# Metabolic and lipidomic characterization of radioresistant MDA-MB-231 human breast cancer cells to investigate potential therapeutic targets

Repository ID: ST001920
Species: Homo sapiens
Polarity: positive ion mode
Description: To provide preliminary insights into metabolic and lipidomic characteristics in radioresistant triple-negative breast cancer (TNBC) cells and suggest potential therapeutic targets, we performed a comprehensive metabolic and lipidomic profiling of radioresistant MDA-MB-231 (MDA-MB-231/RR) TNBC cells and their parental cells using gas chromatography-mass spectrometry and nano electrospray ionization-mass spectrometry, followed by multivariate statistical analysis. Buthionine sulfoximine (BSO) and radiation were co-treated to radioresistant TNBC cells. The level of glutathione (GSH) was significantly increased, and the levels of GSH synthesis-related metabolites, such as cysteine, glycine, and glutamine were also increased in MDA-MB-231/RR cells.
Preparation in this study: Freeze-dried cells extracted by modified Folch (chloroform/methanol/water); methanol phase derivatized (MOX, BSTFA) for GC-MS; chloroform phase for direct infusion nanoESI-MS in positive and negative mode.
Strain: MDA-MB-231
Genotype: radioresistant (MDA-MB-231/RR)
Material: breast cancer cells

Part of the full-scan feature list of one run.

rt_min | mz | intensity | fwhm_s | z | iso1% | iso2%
0.87 | 641.0 | 2.5e4 | 7 | - | - | -
0.87 | 827.7 | 2.1e4 | 6 | - | - | -
0.87 | 597.6 | 2.1e4 | 1 | - | - | -
0.88 | 805.0 | 3.9e4 | 3 | - | - | -
0.88 | 718.3 | 2.7e4 | 3 | - | - | -
0.88 | 639.3 | 2.1e4 | 1 | - | - | -
0.88 | 791.2 | 2.0e4 | 2 | - | - | -
0.88 | 758.2 | 3.6e4 | 2 | - | - | -
0.88 | 532.1 | 3.3e4 | 7 | - | - | -
0.88 | 687.1 | 2.6e4 | 17 | - | - | -
0.88 | 794.1 | 2.5e4 | 7 | - | - | -
0.88 | 617.0 | 2.4e4 | 8 | - | - | -
0.88 | 585.6 | 3.2e4 | 2 | - | - | -
0.88 | 815.8 | 3.2e4 | 5 | - | - | -
0.88 | 774.5 | 3.0e4 | 13 | - | - | -
0.88 | 827.8 | 2.1e4 | 19 | - | - | -
0.88 | 834.0 | 2.1e4 | 4 | - | - | -
0.88 | 1042.1 | 2.1e4 | 14 | - | - | -
0.88 | 507.2 | 3.3e4 | 1 | - | - | -
0.88 | 759.7 | 3.1e4 | 3 | - | - | -
0.88 | 576.2 | 2.7e4 | 9 | - | - | -
0.88 | 676.5 | 1.9e4 | 2 | - | - | -
0.88 | 817.1 | 3.9e4 | 9 | - | - | -
0.88 | 780.4 | 2.5e4 | 5 | - | - | -
0.88 | 564.9 | 2.4e4 | 8 | - | - | -
0.88 | 1168.3 | 2.1e4 | 3 | - | - | -
0.88 | 642.5 | 2.0e4 | 4 | - | - | -
0.89 | 687.8 | 2.8e4 | 9 | - | - | -
0.89 | 823.0 | 2.6e4 | 7 | - | - | -
0.89 | 808.5 | 2.6e4 | 3 | - | - | -
0.89 | 1040.5 | 2.3e4 | 1 | - | - | -
0.89 | 1059.6 | 2.1e4 | 2 | - | - | -
0.89 | 896.1 | 4.1e4 | 10 | 1 | 54 | -
0.89 | 814.8 | 3.8e4 | 6 | - | - | -
0.89 | 797.4 | 3.0e4 | 7 | - | - | -
0.89 | 721.3 | 2.6e4 | 6 | - | - | -
0.89 | 784.9 | 3.8e4 | 2 | - | - | -
0.89 | 613.1 | 3.4e4 | 6 | - | - | -
0.89 | 686.1 | 2.6e4 | 11 | - | - | -
0.89 | 627.2 | 2.6e4 | 4 | - | - | -
0.89 | 790.9 | 2.3e4 | 2 | - | - | -
0.89 | 784.7 | 4.0e4 | 7 | 1 | 76 | -
0.89 | 1036.2 | 3.3e4 | 9 | - | - | -
0.89 | 796.6 | 3.2e4 | 18 | - | - | -
0.89 | 811.4 | 2.6e4 | 11 | - | - | -
0.89 | 783.6 | 2.2e4 | 8 | - | - | -
0.89 | 640.6 | 2.2e4 | 5 | - | - | -
0.89 | 1032.4 | 2.1e4 | 3 | - | - | -
0.90 | 831.3 | 3.0e4 | 1 | - | - | -
0.90 | 628.0 | 2.5e4 | 6 | - | - | -
0.90 | 718.4 | 2.4e4 | 5 | - | - | -
0.90 | 822.0 | 2.4e4 | 12 | - | - | -
0.90 | 606.9 | 2.3e4 | 12 | - | - | -
0.90 | 624.2 | 2.1e4 | 2 | - | - | -
0.90 | 807.0 | 2.0e4 | 2 | - | - | -
0.90 | 834.4 | 2.0e4 | 1 | - | - | -
0.90 | 985.5 | 3.1e4 | 6 | - | - | -
0.90 | 671.1 | 2.4e4 | 15 | - | - | -
0.90 | 777.5 | 2.0e4 | 3 | - | - | -
0.90 | 600.8 | 2.1e4 | 5 | - | - | -
0.90 | 815.1 | 3.3e4 | 12 | - | - | -
0.90 | 590.8 | 2.8e4 | 3 | - | - | -
0.90 | 680.1 | 2.4e4 | 9 | - | - | -
0.90 | 564.2 | 2.3e4 | 2 | - | - | -
0.90 | 596.5 | 2.3e4 | 9 | - | - | -
0.90 | 809.4 | 2.1e4 | 3 | - | - | -
0.90 | 642.3 | 2.0e4 | 1 | - | - | -
0.90 | 769.4 | 2.0e4 | 4 | - | - | -
0.90 | 720.6 | 3.9e4 | 3 | - | - | -
0.90 | 576.7 | 3.5e4 | 18 | - | - | -
0.90 | 795.8 | 2.7e4 | 6 | - | - | -
0.90 | 826.1 | 2.5e4 | 6 | - | - | -
0.90 | 623.5 | 2.4e4 | 4 | - | - | -
0.90 | 1056.1 | 2.3e4 | 3 | - | - | -
0.90 | 791.0 | 2.2e4 | 3 | - | - | -
0.90 | 792.3 | 2.1e4 | 6 | - | - | -
0.90 | 1015.2 | 1.9e4 | 3 | - | - | -
0.91 | 734.5 | 3.1e4 | 4 | - | - | -
0.91 | 607.8 | 2.7e4 | 4 | - | - | -
0.91 | 1033.1 | 2.4e4 | 4 | - | - | -
0.91 | 958.0 | 2.1e4 | 2 | - | - | -
0.91 | 610.1 | 4.1e4 | 11 | - | - | -
0.91 | 563.1 | 3.8e4 | 4 | - | - | -
0.91 | 578.0 | 3.0e4 | 5 | - | - | -
0.91 | 625.5 | 2.7e4 | 2 | - | - | -
0.91 | 1037.0 | 2.4e4 | 7 | 1 | 73 | -
0.91 | 763.1 | 2.4e4 | 3 | - | - | -
0.91 | 776.4 | 2.3e4 | 6 | - | - | -
0.91 | 983.3 | 2.1e4 | 4 | - | - | -
0.91 | 1048.1 | 2.0e4 | 1 | - | - | -
0.91 | 607.1 | 3.6e4 | 2 | - | - | -
0.91 | 586.2 | 3.2e4 | 4 | - | - | -
0.91 | 596.0 | 2.9e4 | 11 | - | - | -
0.91 | 1033.8 | 2.5e4 | 15 | - | - | -
0.91 | 826.6 | 2.5e4 | 2 | - | - | -
0.91 | 591.8 | 2.4e4 | 7 | - | - | -
0.91 | 590.5 | 2.4e4 | 4 | - | - | -
0.91 | 825.3 | 2.2e4 | 1 | - | - | -
0.91 | 795.9 | 2.0e4 | 1 | - | - | -
0.91 | 816.9 | 3.5e4 | 7 | - | - | -
0.91 | 579.3 | 3.4e4 | 3 | - | - | -
0.91 | 706.6 | 2.5e4 | 10 | - | - | -
0.91 | 508.6 | 2.3e4 | 3 | - | - | -
0.91 | 845.6 | 2.1e4 | 1 | - | - | -
0.91 | 585.7 | 2.1e4 | 1 | - | - | -
0.91 | 629.0 | 1.9e4 | 1 | - | - | -
0.91 | 775.3 | 3.0e4 | 3 | - | - | -
0.91 | 684.1 | 2.7e4 | 8 | - | - | -
0.91 | 641.9 | 2.3e4 | 10 | - | - | -
0.91 | 791.9 | 2.2e4 | 1 | - | - | -
0.91 | 828.5 | 2.1e4 | 9 | - | - | -
0.91 | 485.1 | 2.1e4 | 6 | - | - | -
0.92 | 817.1 | 3.6e4 | 1 | - | - | -
0.92 | 592.2 | 3.6e4 | 7 | - | - | -
0.92 | 577.7 | 3.0e4 | 6 | - | - | -
0.92 | 795.1 | 2.9e4 | 1 | - | - | -
0.92 | 703.6 | 2.5e4 | 3 | - | - | -
0.92 | 580.0 | 2.4e4 | 4 | - | - | -
0.92 | 683.9 | 2.3e4 | 1 | - | - | -
0.92 | 613.0 | 3.4e4 | 5 | - | - | -
0.92 | 768.3 | 2.5e4 | 8 | - | - | -
0.92 | 705.6 | 2.3e4 | 2 | - | - | -
0.92 | 791.4 | 2.2e4 | 4 | - | - | -
0.92 | 896.8 | 2.1e4 | 5 | - | - | -
0.92 | 587.0 | 2.0e4 | 2 | - | - | -
0.92 | 823.5 | 2.0e4 | 2 | - | - | -
0.92 | 592.5 | 4.1e4 | 10 | - | - | -
0.92 | 758.8 | 3.9e4 | 5 | - | - | -
0.92 | 746.5 | 3.4e4 | 3 | - | - | -
0.92 | 623.1 | 3.3e4 | 11 | - | - | -
0.92 | 1035.3 | 2.9e4 | 6 | 1 | 93 | -
0.92 | 704.8 | 2.7e4 | 2 | - | - | -
0.92 | 617.1 | 2.5e4 | 1 | - | - | -
0.92 | 1034.5 | 2.4e4 | 3 | - | - | -
0.92 | 1169.3 | 2.2e4 | 7 | - | - | -
0.92 | 735.5 | 2.2e4 | 3 | - | - | -
0.92 | 1046.1 | 2.0e4 | 1 | - | - | -
0.92 | 1009.7 | 3.5e4 | 2 | - | - | -
0.92 | 612.1 | 2.8e4 | 6 | - | - | -
0.92 | 623.4 | 2.5e4 | 7 | - | - | -
0.92 | 579.6 | 2.4e4 | 2 | - | - | -
0.92 | 782.8 | 2.4e4 | 2 | - | - | -
0.92 | 616.0 | 2.0e4 | 3 | - | - | -
0.92 | 828.2 | 2.0e4 | 8 | - | - | -
0.92 | 744.4 | 1.9e4 | 2 | - | - | -
0.92 | 533.1 | 1.9e4 | 3 | - | - | -
0.92 | 593.1 | 3.8e4 | 6 | - | - | -
0.92 | 796.6 | 3.0e4 | 6 | - | - | -
0.92 | 820.7 | 2.7e4 | 3 | - | - | -
0.92 | 986.1 | 2.6e4 | 3 | - | - | -
0.92 | 639.2 | 2.2e4 | 10 | - | - | -
0.92 | 792.4 | 2.1e4 | 7 | 1 | 63 | -
0.92 | 627.6 | 1.9e4 | 6 | - | - | -
0.93 | 1036.5 | 3.4e4 | 6 | - | - | -
0.93 | 986.2 | 2.7e4 | 7 | - | - | -
0.93 | 640.7 | 2.6e4 | 2 | - | - | -
0.93 | 685.1 | 2.4e4 | 4 | - | - | -
0.93 | 777.3 | 2.1e4 | 2 | 1 | 61 | -
0.93 | 1058.7 | 2.0e4 | 2 | - | - | -
0.93 | 895.3 | 3.6e4 | 8 | - | - | -
0.93 | 799.6 | 3.4e4 | 2 | - | - | -
0.93 | 720.0 | 2.6e4 | 2 | - | - | -
0.93 | 642.8 | 2.5e4 | 3 | - | - | -
0.93 | 1070.8 | 2.2e4 | 3 | - | - | -
0.93 | 1027.4 | 2.1e4 | 4 | - | - | -
0.93 | 1042.1 | 2.0e4 | 3 | - | - | -
0.93 | 1039.4 | 2.4e4 | 6 | - | - | -
0.93 | 896.9 | 2.4e4 | 2 | - | - | -
0.93 | 598.7 | 2.3e4 | 3 | - | - | -
0.93 | 689.3 | 2.2e4 | 3 | - | - | -
0.93 | 808.3 | 2.1e4 | 1 | - | - | -
0.93 | 777.8 | 2.0e4 | 9 | 1 | 62 | -
0.93 | 597.0 | 2.4e4 | 5 | - | - | -
0.93 | 718.7 | 2.1e4 | 2 | - | - | -
0.93 | 782.5 | 3.6e4 | 5 | - | - | -
0.93 | 1035.4 | 3.3e4 | 7 | - | - | -
0.93 | 806.3 | 2.9e4 | 9 | 1 | 62 | -
0.93 | 630.9 | 2.7e4 | 3 | - | - | -
0.93 | 808.5 | 2.5e4 | 6 | - | - | -
0.93 | 596.8 | 2.5e4 | 1 | - | - | -
0.93 | 808.9 | 2.1e4 | 3 | - | - | -
0.93 | 813.6 | 2.1e4 | 7 | - | - | -
0.93 | 616.7 | 2.1e4 | 6 | - | - | -
0.93 | 523.5 | 1.9e4 | 1 | - | - | -
0.94 | 608.4 | 3.8e4 | 5 | - | - | -
0.94 | 985.3 | 3.0e4 | 6 | - | - | -
0.94 | 1033.7 | 2.0e4 | 3 | - | - | -
0.94 | 677.1 | 1.9e4 | 1 | - | - | -
0.94 | 835.9 | 1.9e4 | 1 | - | - | -
0.94 | 831.7 | 2.4e4 | 1 | - | - | -
0.94 | 769.4 | 2.2e4 | 1 | - | - | -
0.94 | 707.7 | 2.0e4 | 3 | - | - | -
0.94 | 707.4 | 2.0e4 | 3 | - | - | -
0.94 | 576.7 | 3.2e4 | 10 | - | - | -
0.94 | 595.9 | 3.1e4 | 4 | - | - | -
0.94 | 733.5 | 3.1e4 | 8 | - | - | -
0.94 | 794.4 | 2.6e4 | 4 | - | - | -
0.94 | 772.7 | 2.4e4 | 8 | - | - | -
0.94 | 611.8 | 2.8e4 | 7 | - | - | -
0.94 | 626.2 | 2.6e4 | 12 | - | - | -
0.94 | 1034.3 | 2.2e4 | 1 | - | - | -
0.94 | 826.1 | 2.1e4 | 4 | - | - | -
0.94 | 735.6 | 2.1e4 | 5 | - | - | -
0.94 | 583.1 | 2.1e4 | 11 | - | - | -
0.94 | 1041.1 | 2.0e4 | 4 | - | - | -
0.94 | 532.3 | 3.5e4 | 2 | - | - | -
0.94 | 625.1 | 3.3e4 | 8 | - | - | -
0.94 | 774.9 | 3.2e4 | 1 | 1 | 59 | -
0.94 | 833.0 | 2.9e4 | 5 | - | - | -
0.94 | 537.2 | 2.0e4 | 4 | - | - | -
0.94 | 730.4 | 1.9e4 | 7 | - | - | -
0.95 | 810.6 | 2.6e4 | 2 | - | - | -
0.95 | 777.0 | 2.2e4 | 4 | - | - | -
0.95 | 721.3 | 3.3e4 | 4 | - | - | -
0.95 | 759.7 | 2.8e4 | 4 | - | - | -
0.95 | 830.7 | 2.6e4 | 9 | - | - | -
0.95 | 532.6 | 2.5e4 | 1 | - | - | -
0.95 | 748.5 | 2.5e4 | 8 | - | - | -
0.95 | 1038.0 | 2.4e4 | 2 | 1 | 85 | -
0.95 | 612.6 | 2.3e4 | 1 | - | - | -
0.95 | 630.4 | 2.2e4 | 4 | - | - | -
0.95 | 562.7 | 2.1e4 | 1 | - | - | -
0.95 | 1169.4 | 2.1e4 | 5 | - | - | -
0.95 | 827.4 | 2.0e4 | 7 | - | - | -
0.95 | 1019.4 | 2.0e4 | 2 | - | - | -
0.95 | 784.5 | 3.1e4 | 1 | - | - | -
0.95 | 586.0 | 3.1e4 | 5 | - | - | -
0.95 | 704.8 | 2.2e4 | 1 | - | - | -
0.95 | 730.6 | 2.1e4 | 4 | - | - | -
0.95 | 778.4 | 2.0e4 | 1 | - | - | -
0.95 | 598.3 | 2.0e4 | 5 | - | - | -
0.95 | 622.4 | 1.9e4 | 4 | - | - | -
0.95 | 684.1 | 2.7e4 | 5 | - | - | -
0.95 | 832.6 | 3.4e4 | 5 | - | - | -
0.95 | 612.9 | 3.0e4 | 2 | - | - | -
0.95 | 623.9 | 2.3e4 | 6 | - | - | -
0.95 | 564.0 | 2.1e4 | 11 | - | - | -
0.96 | 817.5 | 3.4e4 | 8 | - | - | -
0.96 | 822.8 | 2.7e4 | 1 | - | - | -
0.96 | 795.8 | 2.5e4 | 4 | - | - | -
0.96 | 824.7 | 2.4e4 | 8 | - | - | -
0.96 | 607.9 | 3.1e4 | 4 | - | - | -
0.96 | 782.9 | 2.3e4 | 1 | - | - | -
0.96 | 805.8 | 2.2e4 | 7 | - | - | -
0.96 | 1019.7 | 2.1e4 | 1 | - | - | -
0.96 | 793.2 | 2.0e4 | 4 | - | - | -
0.96 | 1039.1 | 2.0e4 | 3 | 1 | 102 | -
0.96 | 759.9 | 3.8e4 | 1 | - | - | -
0.96 | 797.6 | 3.6e4 | 1 | - | - | -
0.96 | 532.2 | 3.6e4 | 6 | - | - | -
0.96 | 718.5 | 3.1e4 | 3 | - | - | -
0.96 | 1168.6 | 2.5e4 | 2 | - | - | -
0.96 | 1007.3 | 2.3e4 | 2 | - | - | -
0.96 | 780.2 | 2.1e4 | 2 | - | - | -
0.96 | 614.6 | 2.0e4 | 1 | - | - | -
0.96 | 599.1 | 2.0e4 | 3 | - | - | -
0.96 | 958.1 | 2.0e4 | 1 | - | - | -
0.96 | 1031.3 | 2.0e4 | 1 | - | - | -
0.96 | 595.7 | 3.2e4 | 3 | - | - | -
0.96 | 615.0 | 3.2e4 | 7 | - | - | -
0.96 | 815.3 | 2.9e4 | 4 | - | - | -
0.96 | 824.1 | 2.8e4 | 2 | - | - | -
0.96 | 639.3 | 2.4e4 | 10 | - | - | -
0.96 | 684.4 | 2.0e4 | 1 | - | - | -
0.96 | 773.5 | 1.9e4 | 2 | - | - | -
0.96 | 815.3 | 3.2e4 | 6 | - | - | -
0.96 | 685.3 | 3.0e4 | 13 | - | - | -
0.96 | 607.5 | 2.6e4 | 1 | - | - | -
0.96 | 778.5 | 2.4e4 | 2 | - | - | -
0.96 | 821.4 | 2.3e4 | 1 | - | - | -
0.96 | 640.1 | 2.3e4 | 3 | - | - | -
0.96 | 597.9 | 2.2e4 | 3 | - | - | -
0.96 | 522.2 | 2.0e4 | 2 | - | - | -
0.97 | 762.4 | 3.3e4 | 9 | 1 | 66 | -
0.97 | 985.5 | 3.3e4 | 6 | - | - | -
0.97 | 772.8 | 2.9e4 | 4 | - | - | -
0.97 | 676.1 | 2.7e4 | 6 | - | - | -
0.97 | 623.7 | 2.5e4 | 5 | - | - | -
0.97 | 811.1 | 2.5e4 | 5 | - | - | -
0.97 | 585.7 | 2.4e4 | 1 | - | - | -
0.97 | 703.4 | 2.4e4 | 8 | - | - | -
0.97 | 921.0 | 1.9e4 | 2 | - | - | -
0.97 | 720.7 | 3.3e4 | 2 | - | - | -
0.97 | 734.6 | 3.2e4 | 5 | - | - | -
0.97 | 782.5 | 2.5e4 | 5 | - | - | -
0.97 | 613.3 | 2.4e4 | 1 | - | - | -
0.97 | 687.6 | 2.3e4 | 9 | - | - | -
0.97 | 1056.9 | 2.0e4 | 2 | - | - | -
0.97 | 622.8 | 2.0e4 | 3 | - | - | -
0.97 | 758.6 | 4.0e4 | 7 | - | - | -
0.97 | 804.9 | 4.0e4 | 4 | - | - | -
0.97 | 985.2 | 3.4e4 | 3 | - | - | -
0.97 | 808.3 | 2.9e4 | 6 | - | - | -
0.97 | 768.4 | 2.8e4 | 10 | - | - | -
0.97 | 480.7 | 1.9e4 | 1 | - | - | -
0.97 | 1014.4 | 4.0e4 | 10 | - | - | -
0.97 | 579.4 | 2.9e4 | 4 | - | - | -
0.97 | 485.0 | 2.2e4 | 10 | - | - | -
0.97 | 748.6 | 2.1e4 | 3 | - | - | -
0.98 | 820.6 | 3.1e4 | 4 | - | - | -
0.98 | 562.9 | 2.9e4 | 4 | - | - | -
0.98 | 835.0 | 2.5e4 | 13 | - | - | -
0.98 | 684.9 | 2.1e4 | 3 | - | - | -
0.98 | 734.8 | 2.0e4 | 1 | - | - | -
0.98 | 613.9 | 2.0e4 | 6 | - | - | -
0.98 | 944.3 | 1.9e4 | 1 | - | - | -
0.98 | 580.7 | 1.9e4 | 1 | - | - | -
0.98 | 833.2 | 3.3e4 | 2 | - | - | -
0.98 | 799.5 | 2.9e4 | 4 | - | - | -
0.98 | 810.7 | 2.6e4 | 3 | - | - | -
0.98 | 748.4 | 2.4e4 | 1 | - | - | -
0.98 | 676.5 | 2.3e4 | 6 | - | - | -
0.98 | 836.5 | 1.9e4 | 4 | - | - | -
0.98 | 640.8 | 3.1e4 | 7 | - | - | -
0.98 | 831.8 | 3.1e4 | 5 | - | - | -
0.98 | 580.4 | 2.7e4 | 7 | - | - | -
0.98 | 826.6 | 2.4e4 | 2 | - | - | -
0.98 | 813.4 | 2.4e4 | 8 | - | - | -
0.98 | 612.7 | 2.3e4 | 1 | - | - | -
0.98 | 615.5 | 2.0e4 | 2 | - | - | -
0.98 | 504.5 | 2.0e4 | 5 | - | - | -
0.98 | 794.6 | 2.0e4 | 2 | - | - | -
0.98 | 895.7 | 3.7e4 | 6 | - | - | -
0.98 | 822.8 | 2.9e4 | 12 | - | - | -
0.98 | 733.2 | 2.5e4 | 4 | - | - | -
0.98 | 620.5 | 2.0e4 | 2 | - | - | -
0.98 | 1041.9 | 2.0e4 | 1 | - | - | -
0.98 | 746.5 | 3.6e4 | 5 | - | - | -
0.98 | 811.4 | 2.8e4 | 13 | - | - | -
0.98 | 563.5 | 2.7e4 | 2 | - | - | -
0.98 | 847.0 | 2.1e4 | 1 | - | - | -
0.98 | 703.0 | 2.0e4 | 5 | - | - | -
0.98 | 850.5 | 1.9e4 | 2 | - | - | -
0.99 | 785.4 | 2.8e4 | 4 | - | - | -
0.99 | 632.8 | 2.2e4 | 10 | - | - | -
0.99 | 794.2 | 2.0e4 | 3 | - | - | -
0.99 | 986.4 | 2.7e4 | 5 | - | - | -
0.99 | 1168.1 | 2.1e4 | 3 | - | - | -
0.99 | 1033.5 | 2.0e4 | 1 | - | - | -
0.99 | 587.1 | 1.9e4 | 4 | - | - | -
0.99 | 833.2 | 3.2e4 | 1 | - | - | -
0.99 | 789.6 | 3.0e4 | 3 | - | - | -
0.99 | 734.2 | 2.5e4 | 2 | - | - | -
0.99 | 812.5 | 2.4e4 | 12 | - | - | -
0.99 | 622.6 | 2.2e4 | 11 | - | - | -
0.99 | 777.3 | 2.1e4 | 4 | - | - | -
0.99 | 641.4 | 2.1e4 | 4 | - | - | -
0.99 | 829.2 | 2.0e4 | 6 | - | - | -
0.99 | 820.4 | 4.1e4 | 7 | - | - | -
0.99 | 816.4 | 3.2e4 | 7 | - | - | -
0.99 | 784.2 | 2.6e4 | 2 | - | - | -
0.99 | 612.3 | 2.4e4 | 2 | - | - | -
0.99 | 584.4 | 3.1e4 | 3 | - | - | -
0.99 | 563.3 | 3.1e4 | 1 | - | - | -
0.99 | 808.8 | 3.0e4 | 2 | - | - | -
0.99 | 607.5 | 2.7e4 | 3 | - | - | -
0.99 | 773.9 | 2.6e4 | 1 | - | - | -
0.99 | 806.5 | 2.1e4 | 4 | - | - | -
0.99 | 843.0 | 1.9e4 | 3 | 1 | 80 | -
1.00 | 785.7 | 3.0e4 | 2 | - | - | -
1.00 | 640.3 | 2.6e4 | 6 | - | - | -
1.00 | 835.3 | 2.4e4 | 12 | 1 | 76 | -
1.00 | 831.3 | 2.3e4 | 11 | - | - | -
1.00 | 776.8 | 2.0e4 | 1 | - | - | -
1.00 | 703.6 | 3.0e4 | 7 | - | - | -
1.00 | 774.6 | 3.0e4 | 7 | - | - | -
1.00 | 508.6 | 2.9e4 | 3 | - | - | -
1.00 | 564.2 | 2.9e4 | 4 | - | - | -
1.00 | 577.5 | 2.7e4 | 5 | - | - | -
1.00 | 777.0 | 2.5e4 | 19 | - | - | -
1.00 | 643.1 | 2.5e4 | 5 | - | - | -
1.00 | 744.5 | 2.4e4 | 5 | - | - | -
1.00 | 824.1 | 2.2e4 | 4 | - | - | -
1.00 | 614.8 | 2.1e4 | 1 | - | - | -
1.00 | 607.9 | 3.7e4 | 6 | - | - | -
1.00 | 592.1 | 2.4e4 | 1 | - | - | -
1.00 | 671.4 | 2.2e4 | 5 | - | - | -
1.00 | 831.2 | 2.1e4 | 2 | - | - | -
1.00 | 746.1 | 2.0e4 | 2 | - | - | -
1.00 | 763.5 | 2.0e4 | 4 | - | - | -
1.00 | 596.8 | 1.9e4 | 4 | - | - | -
1.00 | 832.3 | 3.3e4 | 4 | - | - | -
1.00 | 833.0 | 3.0e4 | 4 | - | - | -
1.00 | 832.6 | 2.8e4 | 13 | - | - | -
1.00 | 824.5 | 2.7e4 | 16 | 1 | 77 | -
1.00 | 778.0 | 2.4e4 | 1 | - | - | -
1.00 | 688.0 | 2.3e4 | 8 | - | - | -
1.00 | 780.7 | 2.1e4 | 3 | - | - | -
1.00 | 1045.0 | 2.0e4 | 1 | - | - | -
1.00 | 821.2 | 3.2e4 | 6 | - | - | -
1.00 | 843.1 | 2.2e4 | 7 | 1 | 70 | -
1.00 | 590.1 | 2.1e4 | 2 | - | - | -
1.00 | 658.0 | 2.0e4 | 1 | - | - | -
1.01 | 706.5 | 2.5e4 | 8 | - | - | -
1.01 | 626.2 | 2.4e4 | 1 | - | - | -
1.01 | 1037.6 | 2.3e4 | 4 | - | - | -
1.01 | 842.3 | 2.1e4 | 2 | - | - | -
1.01 | 612.5 | 3.4e4 | 13 | - | - | -
1.01 | 704.5 | 2.8e4 | 13 | - | - | -
1.01 | 1168.4 | 2.7e4 | 3 | - | - | -
